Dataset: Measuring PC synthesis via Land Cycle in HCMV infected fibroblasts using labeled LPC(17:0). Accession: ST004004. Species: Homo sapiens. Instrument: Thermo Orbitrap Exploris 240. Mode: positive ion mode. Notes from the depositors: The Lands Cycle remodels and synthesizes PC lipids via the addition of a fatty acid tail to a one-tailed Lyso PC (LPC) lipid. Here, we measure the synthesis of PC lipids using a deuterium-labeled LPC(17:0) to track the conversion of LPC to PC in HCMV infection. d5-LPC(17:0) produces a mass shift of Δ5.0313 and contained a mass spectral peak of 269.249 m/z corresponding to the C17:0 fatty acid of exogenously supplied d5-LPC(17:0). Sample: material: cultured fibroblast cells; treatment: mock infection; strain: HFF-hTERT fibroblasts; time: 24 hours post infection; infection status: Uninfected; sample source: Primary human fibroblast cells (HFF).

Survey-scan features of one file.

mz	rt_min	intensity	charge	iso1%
445.3488	5.64	2.1e5	-	-
386.3434	5.64	1.9e5	-	-
384.3271	5.64	1.8e5	-	-
420.3485	5.64	1.8e5	-	-
810.7354	5.64	1.8e5	-	-
721.4897	5.64	1.6e5	-	-
447.3478	5.64	1.4e5	-	-
311.1795	5.64	1.3e5	-	-
472.4164	5.64	1.2e5	-	-
439.2562	5.64	1.2e5	-	-
450.2894	5.64	1.2e5	-	-
628.4330	5.64	1.1e5	-	-
466.2744	5.64	9.8e4	-	-
448.3452	5.64	7.9e4	-	-
451.3003	5.65	8.0e5	-	-
764.6052	5.65	5.6e5	-	-
249.2577	5.65	5.1e5	-	-
384.3156	5.65	4.9e5	-	-
424.3081	5.65	4.1e5	-	-
443.3890	5.65	3.3e5	-	-
299.2944	5.65	2.6e5	-	-
500.4479	5.65	2.4e5	-	-
798.6971	5.65	2.2e5	-	-
528.4791	5.65	2.0e5	-	-
345.3365	5.65	1.9e5	-	-
805.6148	5.65	1.8e5	-	-
429.3186	5.65	1.7e5	-	-
504.4434	5.65	1.7e5	-	-
226.2529	5.65	1.6e5	-	-
419.2620	5.65	1.5e5	-	-
793.5780	5.65	1.4e5	-	-
786.6431	5.65	1.4e5	-	-
467.3513	5.65	1.4e5	-	-
383.3311	5.65	1.4e5	-	-
363.2524	5.65	1.3e5	-	-
813.5810	5.65	1.2e5	-	-
724.6145	5.65	1.2e5	-	-
427.2900	5.65	1.0e5	-	-
473.2831	5.65	9.0e4	-	-
416.3540	5.66	1.2e6	1	24
784.6830	5.66	1.1e6	1	54
769.6477	5.66	9.4e5	1	55
773.5882	5.66	8.1e5	1	51
750.5282	5.66	7.4e5	1	53
767.6357	5.66	6.1e5	1	72
714.6235	5.66	5.9e5	1	48
578.4179	5.66	5.1e5	-	-
718.5015	5.66	4.8e5	1	40
801.5759	5.66	4.6e5	1	42
734.5328	5.66	4.4e5	1	63
707.5985	5.66	4.4e5	1	54
720.5174	5.66	3.9e5	1	42
726.6415	5.66	3.7e5	1	53
688.4991	5.66	3.6e5	-	-
450.3042	5.66	3.4e5	-	-
763.5653	5.66	3.3e5	-	-
811.7174	5.66	3.1e5	-	-
798.7203	5.66	2.8e5	-	-
415.3577	5.66	2.7e5	-	-
446.4200	5.66	2.7e5	-	-
327.3257	5.66	2.7e5	-	-
783.6868	5.66	2.4e5	-	-
852.7282	5.66	2.1e5	-	-
678.4697	5.66	2.1e5	-	-
693.4547	5.66	2.1e5	-	-
719.5791	5.66	2.0e5	-	-
858.5867	5.66	2.0e5	-	-
731.5963	5.66	1.9e5	-	-
706.5019	5.66	1.9e5	-	-
790.6018	5.66	1.8e5	-	-
760.5129	5.66	1.7e5	-	-
423.2677	5.66	1.6e5	-	-
706.6031	5.66	1.5e5	-	-
723.6107	5.66	1.5e5	-	-
502.4466	5.66	1.5e5	-	-
419.3528	5.66	1.4e5	-	-
830.5530	5.66	1.2e5	-	-
724.5383	5.66	1.2e5	-	-
464.2639	5.66	1.1e5	-	-
486.4321	5.68	1.1e6	1	26
444.3853	5.68	1.0e6	1	24
769.5742	5.68	7.8e5	1	45
724.5126	5.68	6.9e5	1	41
443.2680	5.68	5.6e5	1	27
449.2849	5.68	4.6e5	-	-
421.3093	5.68	3.3e5	1	26
399.3275	5.68	3.1e5	1	28
469.3110	5.68	2.9e5	-	-
744.5168	5.68	2.6e5	1	55
743.5052	5.68	2.6e5	-	-
816.5749	5.68	2.6e5	-	-
783.6133	5.68	2.5e5	1	68
824.7145	5.68	2.4e5	-	-
418.3889	5.68	2.2e5	-	-
423.2139	5.68	2.1e5	-	-
439.3192	5.68	2.1e5	-	-
788.5432	5.68	1.9e5	-	-
511.2550	5.68	1.7e5	-	-
441.3727	5.68	1.6e5	-	-
468.3147	5.68	1.5e5	-	-
768.5770	5.68	1.4e5	-	-
702.2134	5.68	1.4e5	-	-
533.2367	5.68	1.3e5	-	-
748.5143	5.68	1.3e5	-	-
485.2724	5.68	1.3e5	-	-
398.3328	5.68	1.2e5	-	-
586.4521	5.68	1.1e5	-	-
299.0617	5.68	1.1e5	-	-
390.3580	5.68	1.1e5	-	-
854.5527	5.68	9.7e4	-	-
494.3110	5.68	9.3e4	-	-
428.3225	5.68	9.1e4	-	-
471.2141	5.68	8.2e4	-	-
465.2498	5.69	2.4e5	-	-
816.6404	5.69	1.5e5	-	-
762.5283	5.69	1.1e5	-	-
844.6068	5.69	1.1e5	-	-
310.3105	5.70	9.3e5	1	26
429.2755	5.70	7.0e5	1	25
485.4360	5.70	2.0e5	-	-
428.2795	5.71	2.1e5	-	-
677.5824	5.71	1.4e5	-	-
572.4364	5.71	1.3e5	-	-
856.5697	5.71	1.1e5	-	-
483.3468	5.71	9.6e4	-	-
906.2606	5.71	8.7e4	-	-
722.5330	5.72	6.8e5	1	49
367.3360	5.72	1.4e5	-	-
298.3104	5.72	1.3e5	-	-
708.5171	5.72	8.0e4	-	-
424.2175	5.72	7.5e4	-	-
825.6779	5.73	6.2e5	1	56
749.5801	5.73	1.9e5	-	-
1125.6894	5.73	1.7e5	1	73
772.6138	5.73	1.1e5	-	-
274.2741	5.73	8.3e4	-	-
860.5993	5.73	7.8e4	-	-
402.3216	5.74	4.5e5	1	20
736.5490	5.74	3.8e5	1	41
327.2271	5.74	3.1e5	1	28
614.5354	5.74	2.6e5	-	-
321.2101	5.74	2.4e5	-	-
622.4442	5.74	2.2e5	-	-
770.5321	5.74	2.2e5	1	42
604.4338	5.74	1.9e5	-	-
502.3523	5.74	1.8e5	-	-
764.5437	5.74	1.6e5	1	55
794.5903	5.74	1.6e5	-	-
820.6053	5.74	1.4e5	-	-
342.3367	5.74	1.4e5	-	-
625.4478	5.74	9.3e4	-	-
440.3588	5.74	9.0e4	-	-
486.4155	5.74	9.0e4	-	-
389.1976	5.75	2.3e5	1	21
457.1849	5.75	1.5e5	-	-
306.2768	5.75	1.4e5	-	-
353.3027	5.75	9.5e4	-	-
562.4099	5.75	7.5e4	-	-
525.1722	5.76	1.1e5	-	-
395.2146	5.76	8.2e4	-	-
693.4352	5.76	7.6e4	-	-
400.4149	5.77	1.2e5	1	32
278.2455	5.77	9.0e4	-	-
423.3234	5.78	7.3e5	1	26
883.7194	5.78	4.9e5	1	57
441.3549	5.78	3.1e5	1	24
331.3207	5.78	1.8e5	-	-
494.3605	5.78	1.8e5	1	25
502.4618	5.78	1.3e5	1	35
394.3464	5.78	1.3e5	1	36
419.3731	5.78	1.2e5	-	-
516.3429	5.79	7.8e4	-	-
749.5525	5.81	7.7e5	-	-
677.4599	5.81	2.9e5	1	49
756.5986	5.81	1.2e5	-	-
1151.7054	5.81	1.1e5	1	75
411.2378	5.81	1.0e5	-	-
703.4562	5.81	1.0e5	-	-
538.4232	5.81	9.8e4	-	-
336.3262	5.82	3.2e5	1	27
676.4917	5.82	1.0e5	1	55
240.2686	5.83	4.7e5	1	18
941.7610	5.83	2.4e5	1	52
674.5048	5.83	1.4e5	1	41
480.4412	5.83	1.2e5	1	35
759.5365	5.83	9.1e4	-	-
471.3843	5.83	8.2e4	2	46
417.2743	5.84	2.9e5	1	26
648.4601	5.84	2.7e5	1	30
325.3101	5.84	1.4e5	1	32
496.4120	5.84	1.3e5	1	36
288.9219	5.84	1.2e5	-	-
423.3084	5.84	1.1e5	-	-
412.3189	5.84	9.0e4	-	-
395.3132	5.85	1.2e5	-	-
383.3158	5.86	1.7e5	-	-
441.3339	5.86	9.1e4	1	32
722.5331	5.87	6.2e5	1	46
790.5596	5.87	4.9e5	1	41
630.4494	5.87	1.8e5	1	35
789.5832	5.87	1.4e5	-	-
500.4056	5.87	1.3e5	-	-
756.5539	5.87	1.1e5	1	35
1139.7042	5.87	9.1e4	1	88
703.4758	5.89	1.6e5	-	-
999.8021	5.89	9.7e4	1	93
1372.7940	5.90	1.2e5	1	70
441.4415	5.91	1.0e5	-	-
807.5536	5.91	9.2e4	-	-
788.5798	5.92	2.6e5	-	-
543.2243	5.92	7.9e4	-	-
1169.7144	5.93	8.6e5	1	61
435.3218	5.93	7.7e5	-	-
261.1485	5.93	4.9e5	1	18
429.2401	5.93	4.6e5	1	30
1191.6962	5.93	4.6e5	1	71
490.3890	5.93	2.6e5	1	30
636.4598	5.93	1.6e5	1	48
436.3420	5.93	1.5e5	-	-
750.5993	5.93	1.2e5	-	-
422.3267	5.93	1.1e5	-	-
438.3343	5.93	9.2e4	-	-
538.3864	5.93	8.1e4	-	-
464.3733	5.94	1.0e6	1	31
750.5647	5.94	9.0e5	1	43
762.5643	5.94	6.4e5	1	48
773.5520	5.94	3.5e5	-	-
1213.6795	5.94	1.4e5	-	-
680.5224	5.94	1.1e5	-	-
340.3210	5.94	1.1e5	-	-
366.3238	5.94	1.1e5	-	-
481.2537	5.94	1.1e5	-	-
737.6250	5.94	9.0e4	-	-
469.2196	5.94	8.8e4	-	-
475.2365	5.94	8.4e4	-	-
746.5333	5.95	4.9e5	1	48
414.4306	5.95	3.9e5	1	39
783.5743	5.95	3.3e5	1	55
674.4759	5.95	3.3e5	1	46
711.8762	5.95	1.9e5	2	64
383.3310	5.95	1.4e5	-	-
823.5672	5.95	1.3e5	-	-
782.5327	5.95	1.1e5	-	-
833.5674	5.95	1.0e5	-	-
396.4202	5.95	8.6e4	-	-
420.3686	5.95	8.4e4	-	-
323.2944	5.95	7.9e4	-	-
259.1903	5.96	8.6e5	1	10
458.4204	5.96	6.4e5	1	30
1356.7995	5.96	5.5e5	1	77
1378.7816	5.96	5.4e5	1	83
393.2985	5.96	4.6e5	1	37
401.3415	5.96	4.4e5	-	-
430.3892	5.96	3.6e5	1	41
1373.8257	5.96	3.4e5	1	80
388.3423	5.96	3.2e5	1	31
209.1172	5.96	2.7e5	-	-
700.8855	5.96	2.7e5	2	102
266.2842	5.96	2.4e5	1	22
757.5960	5.96	2.3e5	1	56
580.4339	5.96	2.0e5	-	-
796.5477	5.96	2.0e5	-	-
436.3254	5.96	1.9e5	-	-
444.4045	5.96	1.6e5	-	-
476.3946	5.96	1.5e5	-	-
778.6188	5.96	1.5e5	-	-
502.4615	5.96	1.4e5	-	-
443.2898	5.96	1.2e5	-	-
815.4831	5.96	1.2e5	-	-
436.4128	5.96	1.2e5	-	-
241.1798	5.96	1.2e5	-	-
815.6026	5.96	1.2e5	-	-
817.5779	5.96	1.1e5	-	-
423.3234	5.96	9.8e4	-	-
418.3681	5.96	9.0e4	-	-
804.7073	5.96	8.7e4	-	-
961.6734	5.96	7.8e4	-	-
538.1627	5.96	7.8e4	-	-
367.3183	5.97	1.1e6	1	28
345.3363	5.97	5.5e5	1	22
259.1692	5.97	3.9e5	-	-
369.3517	5.97	2.8e5	1	28
686.5199	5.97	2.3e5	1	56
758.5334	5.97	2.2e5	-	-
564.4025	5.97	1.8e5	1	27
339.1803	5.97	1.6e5	-	-
712.5164	5.97	1.6e5	-	-
678.5068	5.97	1.5e5	-	-
735.5366	5.97	1.5e5	-	-
425.3237	5.97	1.3e5	-	-
504.4621	5.97	1.1e5	-	-
776.2324	5.97	1.1e5	1	80
814.5995	5.97	9.7e4	-	-
691.4756	5.98	9.9e5	1	41
770.6141	5.98	3.8e5	1	45
717.4717	5.98	3.2e5	1	40
411.2378	5.98	3.1e5	-	-
566.4414	5.98	2.7e5	1	33
810.5276	5.98	1.8e5	1	77
395.2428	5.98	1.5e5	-	-
522.4280	5.98	7.9e4	-	-
571.3969	5.99	6.1e5	1	26
647.5121	5.99	3.5e5	1	36
350.3418	5.99	2.9e5	-	-
662.4756	5.99	2.7e5	-	-
796.6107	5.99	2.0e5	1	48
795.6670	5.99	1.9e5	1	53
628.4310	5.99	8.2e4	-	-
606.4493	6.00	7.6e5	1	47
1201.6986	6.00	2.3e5	1	85
1187.1949	6.00	2.0e5	-	-
417.2744	6.00	1.6e5	-	-
596.3375	6.00	1.3e5	-	-
1259.6557	6.00	9.1e4	-	-
1223.6814	6.00	8.6e4	1	120
460.3058	6.00	7.9e4	-	-
1197.6833	6.01	6.1e5	1	75
1191.6666	6.01	3.1e5	1	61
1176.2020	6.01	2.2e5	-	-
599.3456	6.01	2.2e5	2	80
1170.7458	6.01	1.7e5	-	-
1219.7105	6.01	1.4e5	1	76
610.3364	6.01	1.1e5	-	-
1187.6951	6.01	1.0e5	-	-
1164.7106	6.01	9.4e4	-	-
700.5721	6.01	9.1e4	-	-
1198.1876	6.01	8.8e4	-	-
792.5751	6.02	8.6e5	1	43
772.5486	6.02	5.9e5	-	-
760.5486	6.02	3.8e5	-	-
822.6247	6.02	1.4e5	-	-
752.5094	6.02	1.4e5	1	52
663.4790	6.02	1.3e5	-	-
824.5283	6.02	1.1e5	-	-
547.4721	6.02	1.1e5	-	-
1172.7414	6.02	8.7e4	-	-
1019.7714	6.02	8.1e4	1	75
717.4919	6.03	5.0e5	1	49
736.5480	6.03	1.8e5	1	54
854.7121	6.03	1.5e5	-	-
607.3281	6.03	1.1e5	-	-
996.6467	6.04	2.2e5	1	59
796.6301	6.04	1.7e5	1	57
393.3339	6.04	1.0e5	-	-
712.5367	6.05	1.5e5	1	43
829.4845	6.05	9.9e4	-	-
672.4582	6.05	9.7e4	-	-
409.3288	6.06	1.0e6	1	25
369.3362	6.06	5.2e5	1	24
387.3470	6.06	4.5e5	1	21
884.5434	6.06	3.8e5	1	65
853.7087	6.06	2.8e5	-	-
889.4993	6.06	2.4e5	1	50
784.5488	6.06	2.1e5	1	42
967.6325	6.06	1.8e5	1	64
404.3734	6.06	1.5e5	-	-
1018.6290	6.06	1.5e5	1	50
738.5306	6.06	1.3e5	1	47
718.5373	6.06	1.2e5	1	54
527.1877	6.06	8.1e4	-	-
254.2842	6.06	7.9e4	-	-
673.5279	6.07	9.3e5	1	35
303.3046	6.07	8.5e5	1	25
425.4465	6.07	4.0e5	1	27
720.5178	6.07	3.5e5	1	40
489.3130	6.07	3.3e5	-	-
818.5905	6.07	3.2e5	1	52
632.4647	6.07	3.1e5	1	40
911.7499	6.07	2.9e5	1	57
397.4152	6.07	2.7e5	1	37
975.7457	6.07	2.4e5	1	43
383.2833	6.07	2.3e5	-	-
962.6775	6.07	2.2e5	1	53
697.6579	6.07	2.1e5	1	57
778.5242	6.07	2.0e5	1	48
429.3726	6.07	1.9e5	-	-
743.4856	6.07	1.8e5	1	55
616.4628	6.07	1.8e5	-	-
405.2999	6.07	1.5e5	-	-
841.4986	6.07	1.5e5	1	60
323.2257	6.07	1.5e5	-	-
268.2635	6.07	1.4e5	-	-
695.5099	6.07	1.4e5	-	-
750.6004	6.07	1.3e5	-	-
658.4808	6.07	1.2e5	-	-
867.5164	6.07	1.2e5	-	-
240.2321	6.07	1.2e5	-	-
376.2976	6.07	1.1e5	-	-
767.4834	6.07	1.0e5	-	-
411.4308	6.07	9.8e4	-	-
621.6292	6.07	9.7e4	-	-
911.4813	6.07	9.0e4	1	76
607.4972	6.07	8.5e4	-	-
590.4332	6.07	8.4e4	-	-
226.2166	6.07	8.3e4	-	-
862.5581	6.07	7.8e4	-	-
438.3343	6.07	7.5e4	-	-
465.3552	6.07	7.5e4	-	-
798.5632	6.08	5.1e5	1	57
761.5524	6.08	1.7e5	-	-
